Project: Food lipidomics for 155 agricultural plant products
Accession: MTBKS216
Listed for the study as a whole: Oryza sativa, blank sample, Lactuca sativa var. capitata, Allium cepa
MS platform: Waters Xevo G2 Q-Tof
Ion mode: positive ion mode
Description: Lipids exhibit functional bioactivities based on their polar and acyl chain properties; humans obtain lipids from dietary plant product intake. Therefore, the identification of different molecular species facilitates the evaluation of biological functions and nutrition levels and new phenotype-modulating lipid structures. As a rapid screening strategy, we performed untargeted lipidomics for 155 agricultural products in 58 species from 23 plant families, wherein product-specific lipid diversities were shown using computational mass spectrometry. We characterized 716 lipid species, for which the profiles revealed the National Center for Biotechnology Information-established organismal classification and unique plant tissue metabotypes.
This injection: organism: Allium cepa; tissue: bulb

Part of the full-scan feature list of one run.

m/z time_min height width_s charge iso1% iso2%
182.985 0.06 4.0e2 3 - - -
188.960 0.07 7.2e2 4 - - -
188.955 0.10 8.3e2 2 - - -
155.970 0.11 4.3e2 3 - - -
171.148 0.11 3.0e2 2 - - -
197.002 0.13 5.8e2 3 - - -
147.931 0.14 7.9e2 3 - - -
146.978 0.15 7.6e2 2 - - -
149.933 0.16 7.1e2 3 - - -
171.153 0.16 3.9e2 3 - - -
103.956 0.16 6.6e2 1 - - -
147.934 0.16 6.1e2 2 - - -
146.986 0.16 5.4e2 2 - - -
188.956 0.18 8.9e2 2 - - -
118.081 0.19 3.7e2 2 - - -
146.982 0.19 7.6e2 3 - - -
188.960 0.20 6.0e2 3 - - -
149.931 0.20 8.9e2 4 - - -
147.935 0.21 7.7e2 5 - - -
170.130 0.21 4.9e2 3 - - -
197.003 0.21 4.7e2 5 - - -
182.992 0.22 3.0e2 3 - - -
449.110 0.26 5.1e2 10 - - -
365.063 0.28 6.1e2 10 - - -
343.030 0.28 3.4e2 12 - - -
116.066 0.28 3.1e2 17 - - -
127.021 0.32 9.6e2 13 - - -
144.006 0.32 7.0e2 18 - - -
221.068 0.32 5.6e2 12 - - -
201.039 0.36 1.0e3 17 - - -
169.071 0.36 7.1e2 11 - - -
418.049 0.36 3.5e2 8 - - -
385.099 0.39 6.3e2 9 - - -
507.058 0.39 4.9e2 12 - - -
404.982 0.39 4.6e2 10 - - -
137.009 0.39 4.2e2 8 - - -
505.072 0.43 9.7e2 9 - - -
116.981 0.43 7.5e2 12 - - -
157.068 0.43 7.3e2 8 - - -
575.057 0.43 4.2e2 9 - - -
168.926 0.46 5.3e2 13 - - -
149.020 0.46 5.3e2 17 - - -
158.997 0.46 4.8e2 10 - - -
360.022 0.46 4.4e2 9 - - -
239.022 0.46 3.4e2 10 - - -
478.996 0.48 9.5e2 12 - - -
210.976 0.48 8.7e2 5 - - -
153.073 0.48 7.3e2 12 - - -
390.912 0.48 7.0e2 7 - - -
238.034 0.48 6.0e2 10 - - -
347.028 0.48 5.7e2 14 - - -
106.998 0.48 4.6e2 14 - - -
386.963 0.48 4.2e2 9 - - -
170.130 0.48 3.9e2 10 - - -
182.985 0.48 3.7e2 10 - - -
127.112 0.50 4.4e2 8 - - -
188.951 0.50 4.4e2 11 - - -
411.085 0.50 3.7e2 7 - - -
431.016 0.52 7.0e2 16 - - -
187.133 0.52 6.5e2 9 - - -
392.908 0.52 5.7e2 9 - - -
127.109 0.52 5.4e2 4 - - -
517.016 0.52 3.5e2 5 - - -
145.066 0.53 6.5e2 2 - - -
155.972 0.53 6.2e2 11 - - -
519.022 0.53 5.3e2 3 - - -
510.976 0.53 4.5e2 4 - - -
118.086 0.53 3.8e2 14 - - -
148.034 0.53 3.6e2 5 - - -
164.030 0.54 9.8e2 10 - - -
205.075 0.54 7.7e2 4 - - -
390.903 0.54 7.1e2 2 - - -
293.066 0.54 6.7e2 10 - - -
306.994 0.54 5.8e2 2 - - -
169.070 0.54 3.6e2 4 - - -
193.123 0.54 3.4e2 6 - - -
300.989 0.54 3.0e2 14 - - -
156.981 0.54 9.0e2 5 - - -
354.996 0.54 8.5e2 3 - - -
217.012 0.54 6.2e2 6 - - -
347.014 0.54 4.3e2 4 - - -
137.095 0.54 2.9e2 15 - - -
217.988 0.54 2.8e2 7 - - -
485.038 0.55 9.7e2 6 - - -
413.045 0.55 9.5e2 3 - - -
269.013 0.55 6.1e2 4 - - -
535.028 0.55 3.5e2 7 - - -
268.994 0.56 6.7e2 5 - - -
132.054 0.56 5.2e2 1 - - -
300.983 0.56 4.4e2 4 - - -
291.046 0.56 3.4e2 1 - - -
411.075 0.56 2.8e2 6 - - -
153.076 0.56 4.6e2 4 - - -
349.037 0.57 9.9e2 7 - - -
342.923 0.57 7.9e2 3 - - -
390.995 0.57 6.8e2 6 - - -
427.006 0.57 5.3e2 8 - - -
268.192 0.57 4.3e2 1 - - -
131.030 0.57 4.3e2 1 - - -
252.001 0.57 4.1e2 2 - - -
300.016 0.57 3.5e2 3 - - -
228.965 0.57 3.3e2 5 - - -
210.972 0.57 9.8e2 4 - - -
306.986 0.57 6.0e2 2 - - -
145.070 0.57 5.8e2 2 - - -
503.063 0.57 4.7e2 3 - - -
155.088 0.57 3.8e2 14 - - -
311.039 0.57 3.3e2 2 - - -
415.059 0.58 9.9e2 3 - - -
249.210 0.58 9.2e2 2 - - -
383.950 0.58 8.8e2 7 - - -
144.983 0.58 7.0e2 2 - - -
170.128 0.58 6.2e2 13 - - -
430.006 0.58 3.6e2 2 - - -
428.991 0.58 3.1e2 2 - - -
224.953 0.58 2.8e2 2 - - -
358.011 0.58 1.1e3 3 - - -
464.930 0.58 6.4e2 4 - - -
238.047 0.58 4.6e2 2 - - -
143.004 0.58 3.2e2 4 - - -
324.026 0.58 2.8e2 2 - - -
465.101 0.59 4.9e2 4 - - -
111.029 0.59 3.5e2 3 - - -
447.015 0.59 7.7e2 7 - - -
208.958 0.59 5.9e2 5 - - -
392.997 0.59 5.2e2 1 - - -
114.043 0.59 5.2e2 2 - - -
233.010 0.59 5.0e2 2 - - -
227.972 0.59 3.0e2 6 - - -
210.976 0.59 1.0e3 6 - - -
205.073 0.59 9.1e2 1 - - -
386.968 0.59 7.6e2 9 - - -
300.982 0.59 6.3e2 2 - - -
314.969 0.59 3.6e2 2 - - -
327.058 0.59 3.3e2 1 - - -
395.038 0.59 2.8e2 2 - - -
228.967 0.60 7.1e2 3 - - -
298.971 0.60 6.6e2 8 - - -
426.992 0.60 6.1e2 2 - - -
270.202 0.60 4.9e2 4 - - -
300.023 0.60 2.8e2 3 - - -
156.977 0.60 6.5e2 3 - - -
188.961 0.60 4.5e2 3 - - -
415.048 0.60 4.3e2 2 - - -
171.143 0.60 4.1e2 2 - - -
293.070 0.61 6.6e2 3 - - -
460.990 0.61 3.9e2 7 - - -
503.051 0.61 3.4e2 2 - - -
487.052 0.61 3.3e2 4 - - -
197.015 0.61 7.5e2 3 - - -
236.032 0.61 4.2e2 2 - - -
132.056 0.61 3.8e2 3 - - -
106.980 0.61 3.7e2 4 - - -
199.007 0.61 3.4e2 2 - - -
115.081 0.61 3.1e2 2 - - -
390.988 0.62 1.1e3 2 - - -
178.981 0.62 8.5e2 5 - - -
388.969 0.62 8.2e2 3 - - -
350.951 0.62 5.2e2 6 - - -
381.005 0.62 4.7e2 3 - - -
155.975 0.62 4.7e2 3 - - -
349.034 0.62 3.3e2 2 - - -
342.920 0.62 3.0e2 2 - - -
341.010 0.62 2.8e2 2 - - -
147.931 0.62 1.0e3 2 - - -
144.988 0.62 4.1e2 2 - - -
293.075 0.62 3.9e2 3 - - -
268.193 0.63 9.7e2 3 - - -
225.197 0.63 9.3e2 4 - - -
381.951 0.63 8.6e2 4 - - -
300.989 0.63 6.6e2 5 - - -
170.126 0.63 5.6e2 3 - - -
253.036 0.63 5.2e2 3 - - -
182.986 0.63 3.2e2 3 - - -
185.043 0.63 3.0e2 2 - - -
203.056 0.63 9.7e2 6 - - -
187.127 0.63 7.1e2 1 - - -
144.981 0.63 7.0e2 4 - - -
346.942 0.63 4.5e2 2 - - -
519.024 0.63 8.3e2 2 - - -
460.996 0.63 6.9e2 3 - - -
192.981 0.63 6.2e2 7 - - -
466.921 0.63 5.7e2 3 - - -
208.956 0.63 5.5e2 2 - - -
445.004 0.63 3.6e2 2 - - -
228.975 0.64 7.1e2 2 - - -
233.014 0.64 6.1e2 1 - - -
217.018 0.64 2.8e2 1 - - -
358.018 0.64 8.9e2 2 - - -
161.007 0.64 7.3e2 2 - - -
174.968 0.65 5.0e2 2 - - -
287.015 0.65 4.7e2 2 - - -
148.036 0.65 3.8e2 4 - - -
236.035 0.65 3.5e2 5 - - -
390.976 0.65 3.1e2 2 - - -
521.021 0.65 3.0e2 1 - - -
115.076 0.65 1.0e3 3 - - -
228.985 0.65 6.8e2 1 - - -
270.207 0.65 6.5e2 3 - - -
293.067 0.65 4.5e2 1 - - -
